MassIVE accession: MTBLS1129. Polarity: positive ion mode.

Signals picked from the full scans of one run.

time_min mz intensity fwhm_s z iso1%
2.40 459.240 6.5e3 2 2 41
2.40 692.045 6.5e3 2 3 112
2.40 239.966 6.5e3 5 - -
2.40 456.235 5.3e3 3 - -
2.40 573.304 1.5e4 2 - -
2.41 472.925 7.8e3 2 - -
2.41 118.122 6.0e3 7 - -
2.42 261.143 2.3e4 2 - -
2.42 466.923 9.5e3 2 - -
2.42 332.176 8.3e3 2 - -
2.42 218.151 6.3e3 20 - -
2.42 437.908 6.2e3 1 - -
2.42 676.345 5.1e3 3 - -
2.42 389.544 5.0e3 2 3 58
2.42 457.223 1.4e4 2 2 44
2.42 547.624 8.2e3 2 3 77
2.42 341.658 7.5e3 2 - -
2.42 332.171 7.4e3 2 - -
2.42 362.193 6.9e3 2 - -
2.42 663.333 6.8e3 2 2 79
2.42 676.332 6.4e3 3 - -
2.42 378.632 6.2e3 2 - -
2.42 718.309 6.0e3 2 1 29
2.42 450.210 5.4e3 2 - -
2.42 341.908 5.3e3 2 - -
2.42 455.542 5.2e3 2 3 52
2.42 332.420 5.1e3 2 - -
2.42 676.085 5.1e3 2 2 96
2.43 558.286 7.4e3 3 2 38
2.43 530.288 6.9e3 3 3 57
2.43 549.756 1.9e4 2 2 58
2.43 160.076 1.9e4 2 - -
2.43 366.838 1.6e4 2 3 62
2.43 178.086 8.8e3 2 - -
2.43 379.485 8.1e3 2 3 60
2.43 476.716 7.5e3 2 2 49
2.43 572.290 7.3e3 2 3 67
2.43 558.037 5.8e3 3 2 70
2.43 477.216 5.5e3 3 - -
2.43 429.468 5.4e3 2 - -
2.44 283.175 2.3e4 2 - -
2.44 371.085 8.9e3 2 - -
2.44 155.155 3.6e4 2 1 12
2.44 466.777 9.4e3 2 2 49
2.45 362.637 2.6e4 2 2 35
2.45 504.937 1.7e4 2 3 120
2.45 381.610 9.2e3 2 - -
2.45 359.229 9.8e3 2 - -
2.46 548.944 5.5e3 2 3 84
2.46 236.999 5.1e3 7 - -
2.46 447.854 2.9e4 2 3 42
2.46 435.543 2.1e4 2 - -
2.46 335.896 1.7e4 2 2 30
2.46 417.750 1.3e4 2 2 64
2.46 336.144 1.2e4 2 - -
2.46 670.779 9.5e3 2 2 76
2.46 460.167 8.8e3 2 - -
2.46 435.876 7.9e3 2 - -
2.46 272.933 6.8e3 1 - -
2.46 460.508 6.5e3 2 3 45
2.46 662.796 6.3e3 2 - -
2.47 506.520 2.6e4 2 - -
2.47 506.269 2.2e4 3 2 69
2.47 442.200 9.3e3 2 - -
2.47 436.198 8.2e3 2 - -
2.47 405.215 8.1e3 2 - -
2.47 461.588 7.5e3 2 - -
2.47 421.710 6.0e3 3 - -
2.48 353.655 2.5e4 2 2 31
2.48 454.730 2.0e4 1 2 46
2.48 488.284 1.9e4 2 1 23
2.48 353.907 1.6e4 2 - -
2.48 417.245 1.5e4 2 - -
2.48 443.690 1.4e4 2 2 41
2.48 466.210 1.2e4 1 3 46
2.48 547.947 1.2e4 2 3 109
2.48 479.203 1.1e4 3 - -
2.48 461.247 9.7e3 2 - -
2.48 304.158 9.4e3 2 - -
2.48 405.420 8.2e3 3 - -
2.48 674.684 7.6e3 3 3 100
2.48 698.307 6.8e3 2 2 63
2.48 725.267 5.6e3 2 2 65
2.48 691.365 5.5e3 2 2 67
2.48 430.886 5.4e3 2 3 72
2.48 363.391 5.3e3 2 - -
2.48 706.294 1.2e4 2 2 84
2.48 483.850 1.1e4 2 3 75
2.48 479.210 1.0e4 2 - -
2.48 304.162 8.8e3 2 - -
2.49 477.562 2.4e4 2 3 72
2.49 534.740 1.1e4 2 2 64
2.49 490.207 8.1e3 2 - -
2.49 465.876 7.9e3 2 - -
2.49 294.134 7.5e3 4 - -
2.49 715.836 7.5e3 2 2 70
2.49 333.878 5.0e3 2 - -
2.49 505.266 2.2e4 3 3 83
2.49 522.290 7.6e3 2 2 59
2.49 507.599 6.8e3 3 3 91
2.49 424.898 6.1e3 2 - -
2.50 760.880 3.7e4 3 2 77
2.50 779.851 1.6e4 3 2 81
2.50 174.021 1.5e4 2 - -
2.50 399.922 6.8e3 2 2 45
2.50 771.868 1.2e4 3 2 93
2.50 532.888 1.0e4 3 3 88
2.50 514.913 9.2e3 3 3 97
2.50 126.997 5.6e3 2 - -
2.50 400.171 5.5e3 2 - -
2.50 454.244 5.2e3 2 - -
2.51 344.181 8.6e3 2 - -
2.51 371.194 5.8e3 2 - -
2.51 352.218 1.4e4 3 2 47
2.51 451.749 1.2e4 2 - -
2.52 241.978 3.9e4 2 - -
2.52 316.052 3.2e4 2 - -
2.52 198.939 2.0e4 2 - -
2.52 188.918 1.9e4 2 - -
2.52 273.954 1.2e4 13 - -
2.52 231.907 9.6e3 17 - -
2.52 280.093 8.5e3 2 - -
2.52 364.186 2.7e4 2 - -
2.52 255.945 1.2e4 15 - -
2.52 585.373 1.1e4 2 - -
2.52 455.736 6.2e3 2 - -
2.53 517.909 2.8e4 2 3 86
2.53 535.881 2.5e4 2 3 77
2.53 490.212 1.7e4 2 3 68
2.53 388.683 1.3e4 3 - -
2.53 530.557 1.2e4 3 3 85
2.53 388.932 1.1e4 2 2 50
2.53 393.430 1.0e4 2 - -
2.53 803.315 9.7e3 2 2 74
2.53 548.531 9.3e3 2 3 66
2.53 795.329 8.7e3 1 2 89
2.53 528.554 7.0e3 2 3 64
2.53 541.207 6.3e3 1 - -
2.53 622.293 6.2e3 1 1 43
2.53 543.206 5.6e3 2 3 93
2.53 842.382 5.1e3 2 1 50
2.53 784.345 2.4e4 2 2 85
2.53 402.165 1.9e4 2 2 41
2.53 402.413 1.6e4 3 - -
2.53 488.285 1.4e4 2 - -
2.53 617.322 1.2e4 2 1 29
2.53 776.855 1.1e4 2 2 58
2.53 417.246 8.8e3 3 - -
2.53 512.250 6.7e3 2 - -
2.53 295.128 6.3e3 2 - -
2.53 398.421 6.2e3 2 - -
2.53 398.170 6.1e3 2 - -
2.53 400.133 6.1e3 2 2 40
2.53 761.307 5.9e3 1 - -
2.53 504.580 5.3e3 2 3 78
2.53 118.065 5.0e3 2 - -
2.54 594.804 3.2e4 2 2 60
2.54 409.519 1.7e4 2 3 58
2.54 521.269 9.2e3 2 - -
2.54 613.784 7.7e3 2 - -
2.54 437.752 7.6e3 3 2 51
2.54 360.191 1.4e4 2 2 46
2.54 821.408 1.1e4 2 - -
2.54 460.925 7.5e3 2 - -
2.54 307.393 7.0e3 2 - -
2.54 551.279 6.6e3 2 2 53
2.55 560.255 1.3e4 2 3 87
2.55 471.220 1.0e4 2 2 49
2.55 507.280 5.9e3 2 2 69
2.55 821.903 5.2e3 2 - -
2.56 327.200 3.7e4 2 1 13
2.56 344.227 2.3e4 2 1 16
2.56 384.235 1.2e4 2 - -
2.56 247.048 1.1e4 2 - -
2.56 376.010 5.7e3 2 - -
2.56 384.742 5.3e3 2 - -
2.56 333.799 1.6e4 2 - -
2.56 500.194 1.5e4 2 2 38
2.56 469.763 1.4e4 2 2 62
2.56 470.011 1.4e4 2 - -
2.56 376.214 6.1e3 2 - -
2.57 359.151 1.3e4 2 - -
2.57 538.221 7.4e3 3 - -
2.57 415.563 5.9e3 2 - -
2.57 566.733 3.7e4 2 2 48
2.57 390.806 1.7e4 2 3 52
2.57 558.748 1.5e4 2 2 58
2.57 372.833 1.1e4 2 3 72
2.57 548.000 8.7e3 1 - -
2.57 585.710 8.2e3 2 2 65
2.57 745.384 7.9e3 2 - -
2.57 577.723 6.2e3 2 2 77
2.57 570.763 6.1e3 2 2 37
2.57 118.123 5.7e3 4 - -
2.57 373.279 5.7e3 3 - -
2.57 385.479 5.0e3 2 - -
2.58 358.197 1.0e4 2 - -
2.58 463.908 9.2e3 2 - -
2.58 403.200 8.8e3 2 - -
2.58 443.259 1.5e4 2 1 17
